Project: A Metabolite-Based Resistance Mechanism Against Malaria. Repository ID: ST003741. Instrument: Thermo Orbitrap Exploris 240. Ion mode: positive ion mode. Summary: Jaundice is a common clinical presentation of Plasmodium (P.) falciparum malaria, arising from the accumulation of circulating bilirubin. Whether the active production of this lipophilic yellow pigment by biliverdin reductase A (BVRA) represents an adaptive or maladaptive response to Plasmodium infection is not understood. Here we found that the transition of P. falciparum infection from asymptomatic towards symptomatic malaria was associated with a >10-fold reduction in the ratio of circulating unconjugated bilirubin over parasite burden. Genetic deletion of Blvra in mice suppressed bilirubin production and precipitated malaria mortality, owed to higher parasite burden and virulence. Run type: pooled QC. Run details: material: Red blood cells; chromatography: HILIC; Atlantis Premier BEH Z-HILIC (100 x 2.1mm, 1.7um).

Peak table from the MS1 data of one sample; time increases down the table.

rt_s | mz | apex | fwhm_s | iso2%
951 | 793.2072 | 2.2e5 | 8 | -
951 | 779.4264 | 2.0e5 | 31 | -
951 | 837.2191 | 1.9e5 | 6 | -
951 | 887.7045 | 1.8e5 | 17 | -
951 | 886.1138 | 1.7e5 | 6 | -
951 | 93.4574 | 1.5e5 | 33 | -
951 | 669.0779 | 1.2e5 | 8 | -
952 | 889.8803 | 6.2e5 | 20 | -
952 | 340.0803 | 5.7e5 | 8 | -
952 | 840.7769 | 5.1e5 | 10 | -
952 | 889.8225 | 4.6e5 | 19 | -
952 | 888.0560 | 4.5e5 | 15 | -
952 | 889.5271 | 4.4e5 | 16 | -
952 | 837.8857 | 4.0e5 | 13 | -
952 | 885.4651 | 3.5e5 | 10 | -
952 | 93.4759 | 3.3e5 | 77 | -
952 | 170.1172 | 3.0e5 | 32 | -
952 | 892.8789 | 3.0e5 | 29 | -
952 | 93.4944 | 2.8e5 | 69 | -
952 | 93.4697 | 2.7e5 | 69 | -
952 | 93.4883 | 2.7e5 | 71 | -
952 | 98.9810 | 2.2e5 | 19 | -
952 | 98.9679 | 2.1e5 | 31 | -
952 | 98.9941 | 2.0e5 | 12 | -
952 | 98.9875 | 1.9e5 | 23 | -
952 | 857.7682 | 1.8e5 | 18 | -
953 | 838.7760 | 6.0e5 | 23 | -
953 | 838.9427 | 5.6e5 | 14 | -
953 | 794.6295 | 3.9e5 | 11 | -
953 | 890.2937 | 3.6e5 | 18 | -
953 | 840.1088 | 3.3e5 | 32 | -
953 | 893.5862 | 3.3e5 | 21 | -
953 | 794.9457 | 3.2e5 | 21 | -
953 | 756.5995 | 2.6e5 | 11 | -
953 | 836.1773 | 2.1e5 | 11 | -
953 | 754.9006 | 1.6e5 | 7 | -
953 | 848.0534 | 1.5e5 | 8 | -
953 | 199.1801 | 1.2e5 | 8 | -
954 | 840.6662 | 5.3e5 | 6 | -
954 | 721.1440 | 5.3e5 | 28 | -
954 | 759.7020 | 3.3e5 | 13 | -
954 | 888.7039 | 2.8e5 | 18 | -
954 | 802.4185 | 2.7e5 | 6 | -
954 | 882.5207 | 2.7e5 | 7 | -
954 | 887.5856 | 2.6e5 | 19 | -
954 | 759.0492 | 2.6e5 | 6 | -
954 | 756.3992 | 2.5e5 | 23 | -
954 | 758.3002 | 2.4e5 | 12 | -
954 | 896.3476 | 2.2e5 | 8 | -
954 | 757.8512 | 2.0e5 | 7 | -
955 | 799.1046 | 5.7e5 | 15 | -
955 | 797.8942 | 4.5e5 | 13 | -
955 | 840.8889 | 4.4e5 | 12 | -
955 | 893.9954 | 3.8e5 | 8 | -
955 | 857.6689 | 3.7e5 | 15 | -
955 | 838.2751 | 3.5e5 | 9 | -
955 | 887.5248 | 3.4e5 | 7 | -
955 | 839.3317 | 3.0e5 | 12 | -
955 | 846.7735 | 3.0e5 | 15 | -
955 | 758.6003 | 2.9e5 | 14 | -
955 | 794.5776 | 2.9e5 | 18 | -
955 | 888.9974 | 2.8e5 | 19 | -
955 | 779.7909 | 2.3e5 | 14 | -
955 | 754.9991 | 2.2e5 | 12 | -
955 | 93.5006 | 1.9e5 | 59 | -
956 | 838.9979 | 5.3e5 | 7 | -
956 | 889.6451 | 4.8e5 | 28 | -
956 | 850.2806 | 4.5e5 | 5 | -
956 | 892.9384 | 4.1e5 | 12 | -
956 | 846.8297 | 3.8e5 | 40 | -
956 | 888.8801 | 3.4e5 | 11 | -
956 | 890.1144 | 3.2e5 | 9 | -
956 | 886.4074 | 3.1e5 | 7 | -
956 | 793.9443 | 2.8e5 | 21 | -
956 | 858.3943 | 2.4e5 | 9 | -
956 | 847.1609 | 2.2e5 | 7 | -
956 | 798.9465 | 2.0e5 | 8 | -
956 | 779.3351 | 1.5e5 | 9 | -
957 | 837.9967 | 4.6e5 | 6 | -
957 | 796.1052 | 4.2e5 | 22 | -
957 | 896.4690 | 3.9e5 | 7 | -
957 | 857.3677 | 3.7e5 | 19 | -
957 | 839.1086 | 3.6e5 | 35 | -
957 | 793.8409 | 3.6e5 | 7 | -
957 | 891.7044 | 3.5e5 | 26 | -
957 | 887.4666 | 3.2e5 | 11 | -
957 | 887.1148 | 3.2e5 | 21 | -
957 | 844.8301 | 3.1e5 | 12 | -
957 | 723.5262 | 2.8e5 | 7 | -
957 | 890.1751 | 2.7e5 | 37 | -
957 | 813.1615 | 2.6e5 | 14 | -
957 | 93.4636 | 2.2e5 | 67 | -
958 | 842.3876 | 5.6e5 | 16 | -
958 | 759.6018 | 4.5e5 | 22 | -
958 | 756.5502 | 4.5e5 | 8 | -
958 | 844.3838 | 4.2e5 | 8 | -
958 | 798.9994 | 3.6e5 | 12 | -
958 | 171.1489 | 3.1e5 | 546 | -
958 | 887.8796 | 2.6e5 | 12 | -
958 | 758.1005 | 2.5e5 | 6 | -
958 | 795.3143 | 2.4e5 | 13 | -
959 | 800.1549 | 4.0e5 | 10 | -
959 | 760.2477 | 3.6e5 | 6 | -
959 | 796.5259 | 3.3e5 | 13 | -
959 | 846.9412 | 2.9e5 | 27 | -
959 | 757.7020 | 2.9e5 | 34 | -
959 | 794.9993 | 2.7e5 | 22 | -
959 | 882.2970 | 2.1e5 | 7 | -
959 | 802.5237 | 1.9e5 | 12 | -
959 | 88.5796 | 1.9e5 | 73 | -
959 | 846.1627 | 1.6e5 | 6 | -
960 | 759.6513 | 5.4e5 | 6 | -
960 | 887.9967 | 4.2e5 | 9 | -
960 | 887.2916 | 3.5e5 | 11 | -
960 | 797.7358 | 3.0e5 | 10 | -
960 | 838.5541 | 2.6e5 | 7 | -
960 | 837.4423 | 2.2e5 | 13 | -
960 | 802.2081 | 2.2e5 | 10 | -
960 | 889.1165 | 2.1e5 | 18 | -
960 | 805.4239 | 1.8e5 | 11 | -
960 | 838.3310 | 1.7e5 | 5 | -
961 | 797.8427 | 4.5e5 | 6 | -
961 | 885.6310 | 3.2e5 | 19 | -
961 | 896.6427 | 3.1e5 | 7 | -
961 | 882.4651 | 2.5e5 | 9 | -
961 | 795.0513 | 4.0e5 | 17 | -
961 | 813.2677 | 2.3e5 | 8 | -
961 | 840.0546 | 2.2e5 | 9 | -
961 | 793.2612 | 2.2e5 | 16 | -
961 | 796.6313 | 1.9e5 | 11 | -
961 | 688.5472 | 1.8e5 | 9 | -
961 | 802.4722 | 1.6e5 | 5 | -
961 | 136.0615 | 1.1e5 | 10 | -
962 | 759.2008 | 5.7e5 | 13 | -
962 | 840.6106 | 5.6e5 | 19 | -
962 | 721.4303 | 4.8e5 | 7 | -
962 | 799.8909 | 4.3e5 | 28 | -
962 | 838.4397 | 3.2e5 | 5 | -
962 | 837.3309 | 3.2e5 | 11 | -
962 | 836.3873 | 2.0e5 | 17 | -
962 | 755.2486 | 1.9e5 | 7 | -
962 | 798.7877 | 1.8e5 | 6 | -
963 | 796.1577 | 6.0e5 | 8 | -
963 | 846.8857 | 2.9e5 | 19 | -
963 | 802.1532 | 2.4e5 | 13 | -
963 | 894.4079 | 2.3e5 | 13 | -
963 | 799.8391 | 2.2e5 | 7 | -
963 | 758.5497 | 2.2e5 | 15 | -
963 | 794.5772 | 1.9e5 | 5 | -
964 | 850.3363 | 4.9e5 | 7 | -
964 | 893.4711 | 4.6e5 | 25 | -
964 | 800.5775 | 1.8e5 | 6 | -
964 | 793.4175 | 1.7e5 | 14 | -
965 | 838.6645 | 4.6e5 | 9 | -
965 | 805.5289 | 3.1e5 | 10 | -
965 | 795.9993 | 3.0e5 | 4 | -
965 | 858.4486 | 2.9e5 | 6 | -
965 | 886.2904 | 1.9e5 | 12 | -
965 | 759.8984 | 1.9e5 | 13 | -
965 | 858.3372 | 1.8e5 | 7 | -
965 | 888.8198 | 1.7e5 | 11 | -
965 | 805.3165 | 9.0e4 | 8 | -
966 | 843.2757 | 6.6e5 | 7 | -
966 | 721.2874 | 6.5e5 | 15 | -
966 | 839.4988 | 5.0e5 | 20 | -
966 | 844.2177 | 3.9e5 | 10 | -
966 | 758.6504 | 3.6e5 | 5 | -
966 | 843.2198 | 3.3e5 | 13 | -
966 | 887.1743 | 2.4e5 | 8 | -
966 | 843.1097 | 2.3e5 | 6 | -
966 | 845.5514 | 2.1e5 | 11 | -
966 | 850.6137 | 2.0e5 | 7 | -
966 | 378.0570 | 1.9e5 | 6 | -
966 | 836.3313 | 1.8e5 | 18 | -
966 | 793.7874 | 1.6e5 | 10 | -
966 | 886.5252 | 1.5e5 | 7 | -
967 | 838.2744 | 3.9e5 | 4 | -
967 | 848.2165 | 2.3e5 | 18 | -
968 | 798.0528 | 4.5e5 | 13 | -
968 | 799.6848 | 3.5e5 | 22 | -
968 | 890.2929 | 2.9e5 | 12 | -
968 | 793.3663 | 1.5e5 | 10 | -
969 | 796.7373 | 5.2e5 | 9 | -
969 | 896.7021 | 2.9e5 | 13 | -
969 | 795.3668 | 2.6e5 | 32 | -
969 | 846.7200 | 2.0e5 | 7 | -
970 | 885.5763 | 3.3e5 | 15 | -
970 | 839.6101 | 3.3e5 | 14 | -
970 | 779.5174 | 3.2e5 | 44 | -
970 | 721.0487 | 2.9e5 | 22 | -
970 | 893.8177 | 2.7e5 | 18 | -
970 | 760.0983 | 2.5e5 | 8 | -
970 | 714.7247 | 2.4e5 | 8 | -
970 | 805.4248 | 2.3e5 | 7 | -
970 | 721.0006 | 1.8e5 | 10 | -
970 | 813.0039 | 1.8e5 | 7 | -
970 | 795.5786 | 1.8e5 | 7 | -
970 | 887.8221 | 1.6e5 | 10 | -
970 | 837.7785 | 1.2e5 | 13 | -
971 | 844.5515 | 4.9e5 | 19 | -
971 | 888.1132 | 4.4e5 | 8 | -
971 | 858.2255 | 4.0e5 | 6 | -
971 | 843.3311 | 3.3e5 | 5 | -
971 | 840.7768 | 2.8e5 | 31 | -
971 | 795.6834 | 2.7e5 | 22 | -
971 | 850.1139 | 2.7e5 | 6 | -
971 | 794.1025 | 2.6e5 | 24 | -
971 | 800.4715 | 2.2e5 | 23 | -
971 | 88.5620 | 2.1e5 | 75 | -
971 | 896.7616 | 2.1e5 | 22 | -
971 | 837.8304 | 1.9e5 | 15 | -
971 | 882.4647 | 1.8e5 | 15 | -
971 | 892.5863 | 1.5e5 | 11 | -
971 | 757.8512 | 1.3e5 | 8 | -
972 | 844.4959 | 4.9e5 | 32 | -
972 | 794.7890 | 4.5e5 | 6 | -
972 | 802.3666 | 3.4e5 | 10 | -
972 | 805.5819 | 2.9e5 | 25 | -
972 | 885.7966 | 2.7e5 | 21 | -
972 | 723.1449 | 2.3e5 | 12 | -
972 | 888.7623 | 2.2e5 | 20 | -
972 | 845.1075 | 2.2e5 | 12 | -
972 | 758.7015 | 2.0e5 | 10 | -
973 | 759.2001 | 5.0e5 | 15 | -
973 | 799.0514 | 4.6e5 | 18 | -
973 | 887.3490 | 3.4e5 | 40 | -
973 | 839.7759 | 3.1e5 | 41 | -
973 | 842.9429 | 2.6e5 | 10 | -
973 | 756.6006 | 2.6e5 | 7 | -
973 | 760.4480 | 2.5e5 | 16 | -
973 | 758.1016 | 1.5e5 | 6 | -
974 | 723.4307 | 4.4e5 | 11 | -
974 | 839.3341 | 3.5e5 | 7 | -
974 | 887.4673 | 2.8e5 | 8 | -
974 | 894.2314 | 2.7e5 | 7 | -
974 | 838.3296 | 2.7e5 | 29 | -
974 | 757.7509 | 2.1e5 | 8 | -
974 | 798.8941 | 2.0e5 | 6 | -
974 | 892.6465 | 2.0e5 | 5 | -
974 | 882.5743 | 1.6e5 | 14 | -
974 | 848.0499 | 1.5e5 | 6 | -
975 | 723.3828 | 3.5e5 | 21 | -
975 | 846.6625 | 2.7e5 | 11 | -
975 | 893.7601 | 2.6e5 | 24 | -
975 | 858.1141 | 2.0e5 | 11 | -
975 | 893.6429 | 2.0e5 | 8 | -
975 | 795.7871 | 1.3e5 | 6 | -
975 | 840.5543 | 6.1e5 | 30 | -
975 | 794.8933 | 4.4e5 | 6 | -
975 | 794.1548 | 2.6e5 | 6 | -
975 | 839.9417 | 2.4e5 | 20 | -
975 | 887.8781 | 2.4e5 | 24 | -
975 | 756.9503 | 2.3e5 | 10 | -
975 | 805.5292 | 2.2e5 | 22 | -
975 | 723.0958 | 1.8e5 | 19 | -
975 | 98.9744 | 1.6e5 | 8 | -
975 | 795.2095 | 1.5e5 | 8 | -
975 | 759.9485 | 1.3e5 | 11 | -
976 | 795.1043 | 2.4e5 | 16 | -
976 | 794.4712 | 2.2e5 | 16 | -
976 | 887.6419 | 2.0e5 | 26 | -
976 | 892.8215 | 2.0e5 | 14 | -
976 | 837.6622 | 1.3e5 | 14 | -
977 | 797.5798 | 5.2e5 | 9 | -
977 | 805.6348 | 3.6e5 | 11 | -
977 | 798.8400 | 3.4e5 | 13 | -
977 | 756.5000 | 3.3e5 | 9 | -
977 | 758.1997 | 3.1e5 | 7 | -
977 | 760.0470 | 2.4e5 | 19 | -
977 | 894.2911 | 2.0e5 | 8 | -
978 | 759.9971 | 3.0e5 | 8 | -
978 | 793.9981 | 3.0e5 | 15 | -
978 | 887.5252 | 2.9e5 | 27 | -
978 | 759.8014 | 2.6e5 | 8 | -
978 | 802.2075 | 2.5e5 | 18 | -
978 | 756.2998 | 2.5e5 | 11 | -
978 | 188.1276 | 1.3e5 | 9 | -
979 | 839.0520 | 4.3e5 | 19 | -
979 | 838.6648 | 4.3e5 | 7 | -
979 | 885.7421 | 3.3e5 | 40 | -
979 | 837.3866 | 2.7e5 | 19 | -
979 | 837.1092 | 2.2e5 | 24 | -
979 | 754.9980 | 2.0e5 | 17 | -
979 | 896.8201 | 1.6e5 | 13 | -
979 | 714.6411 | 1.6e5 | 5 | -
979 | 759.8486 | 1.6e5 | 19 | -
979 | 779.8813 | 1.3e5 | 5 | -
980 | 721.1920 | 5.4e5 | 5 | -
980 | 840.1646 | 4.2e5 | 9 | -
980 | 850.2236 | 3.8e5 | 6 | -
980 | 795.9992 | 3.8e5 | 7 | -
980 | 721.5736 | 3.4e5 | 10 | -
980 | 858.3367 | 3.4e5 | 6 | -
980 | 837.1635 | 3.3e5 | 7 | -
980 | 840.8322 | 2.9e5 | 19 | -
980 | 759.0999 | 2.6e5 | 19 | -
980 | 798.9457 | 2.6e5 | 68 | -
980 | 836.3316 | 2.4e5 | 8 | -
980 | 839.6652 | 2.3e5 | 13 | -
980 | 765.3031 | 2.2e5 | 6 | -
980 | 894.4086 | 2.2e5 | 8 | -
980 | 794.3650 | 2.1e5 | 7 | -
980 | 88.5562 | 2.1e5 | 86 | -
980 | 805.4224 | 1.8e5 | 12 | -
980 | 813.2148 | 1.7e5 | 12 | -
980 | 93.4574 | 1.7e5 | 6 | -
980 | 88.5504 | 1.7e5 | 44 | -
980 | 847.9995 | 1.5e5 | 5 | -
980 | 882.6869 | 1.3e5 | 9 | -
981 | 793.9451 | 4.1e5 | 17 | -
981 | 802.3138 | 3.6e5 | 17 | -
981 | 799.7366 | 3.6e5 | 13 | -
981 | 893.8773 | 3.3e5 | 15 | -
981 | 759.7018 | 2.8e5 | 9 | -
981 | 850.5585 | 2.6e5 | 10 | -
981 | 723.1922 | 2.6e5 | 7 | -
981 | 765.3537 | 2.2e5 | 6 | -
981 | 756.2505 | 1.7e5 | 15 | -
981 | 805.8984 | 1.6e5 | 8 | -
981 | 755.6999 | 1.2e5 | 8 | -
981 | 115.1227 | 1.2e5 | 33 | -
982 | 844.3849 | 6.2e5 | 4 | -
982 | 839.3321 | 3.4e5 | 27 | -
982 | 797.7899 | 3.0e5 | 18 | -
982 | 836.9979 | 2.4e5 | 9 | -
982 | 896.2895 | 2.2e5 | 22 | -
982 | 894.5862 | 1.8e5 | 6 | -
982 | 896.4667 | 1.7e5 | 10 | -
983 | 797.7369 | 2.8e5 | 13 | -
983 | 813.1619 | 2.7e5 | 11 | -
983 | 796.6840 | 1.9e5 | 16 | -
983 | 893.7576 | 1.7e5 | 6 | -
983 | 886.1117 | 1.7e5 | 9 | -
983 | 802.0997 | 1.4e5 | 7 | -
983 | 857.1675 | 1.4e5 | 7 | -
984 | 844.2725 | 4.9e5 | 16 | -
984 | 888.4096 | 2.8e5 | 12 | -
985 | 796.4213 | 5.5e5 | 13 | -
985 | 796.3686 | 5.4e5 | 7 | -
985 | 838.7199 | 5.1e5 | 37 | -
985 | 805.7398 | 2.9e5 | 21 | -
985 | 794.1031 | 2.7e5 | 6 | -
985 | 837.5537 | 2.1e5 | 8 | -
985 | 793.2084 | 2.1e5 | 6 | -
985 | 896.4074 | 2.1e5 | 8 | -
985 | 849.3292 | 1.9e5 | 7 | -
985 | 792.9977 | 1.9e5 | 5 | -
985 | 779.7907 | 1.7e5 | 18 | -
985 | 887.7012 | 1.5e5 | 12 | -
985 | 88.5855 | 1.5e5 | 33 | -
985 | 845.5490 | 1.5e5 | 6 | -
986 | 850.2806 | 4.0e5 | 6 | -
986 | 846.6634 | 3.3e5 | 13 | -
986 | 896.7008 | 2.0e5 | 11 | -
986 | 835.9954 | 1.7e5 | 9 | -
986 | 754.3978 | 1.3e5 | 7 | -
987 | 840.8876 | 4.8e5 | 6 | -
987 | 887.4081 | 4.1e5 | 6 | -
987 | 800.4199 | 3.8e5 | 7 | -
987 | 890.2917 | 3.3e5 | 9 | -
987 | 688.5018 | 2.9e5 | 7 | -
987 | 793.2604 | 2.7e5 | 11 | -
987 | 756.3502 | 2.5e5 | 21 | -
987 | 794.1560 | 2.5e5 | 17 | -
987 | 758.0498 | 2.3e5 | 8 | -
987 | 796.5790 | 2.2e5 | 11 | -
987 | 889.4086 | 2.0e5 | 13 | -
987 | 896.3473 | 1.9e5 | 12 | -
987 | 804.5780 | 1.4e5 | 8 | -
987 | 199.1801 | 1.3e5 | 33 | -
987 | 203.2225 | 1.2e5 | 9 | -
987 | 723.2396 | 4.4e5 | 21 | -
987 | 799.9970 | 4.1e5 | 19 | -
987 | 795.3671 | 2.9e5 | 13 | -
987 | 896.6420 | 2.8e5 | 14 | -
987 | 858.2245 | 2.2e5 | 10 | -
987 | 795.7357 | 2.0e5 | 16 | -
987 | 892.7579 | 1.8e5 | 8 | -
988 | 846.7179 | 3.1e5 | 26 | -
988 | 850.5029 | 2.7e5 | 6 | -
988 | 756.5996 | 2.6e5 | 29 | -
988 | 838.3865 | 2.5e5 | 12 | -
988 | 846.6071 | 2.2e5 | 10 | -
988 | 795.6304 | 2.2e5 | 9 | -
988 | 795.5266 | 2.0e5 | 24 | -
988 | 888.9389 | 2.0e5 | 5 | -
988 | 887.3481 | 1.9e5 | 9 | -
988 | 893.8170 | 1.8e5 | 10 | -
988 | 779.3350 | 1.7e5 | 10 | -
990 | 887.9971 | 4.5e5 | 26 | -
990 | 779.6085 | 3.2e5 | 52 | -
990 | 795.4715 | 2.3e5 | 14 | -
990 | 754.3487 | 1.9e5 | 6 | -
990 | 849.3847 | 1.7e5 | 6 | -
990 | 186.9805 | 1.5e5 | 41 | -
991 | 840.2212 | 5.1e5 | 13 | -
991 | 794.6834 | 3.3e5 | 17 | -
991 | 759.9980 | 1.5e5 | 6 | -
992 | 800.3132 | 3.3e5 | 17 | -
992 | 723.2872 | 3.2e5 | 14 | -
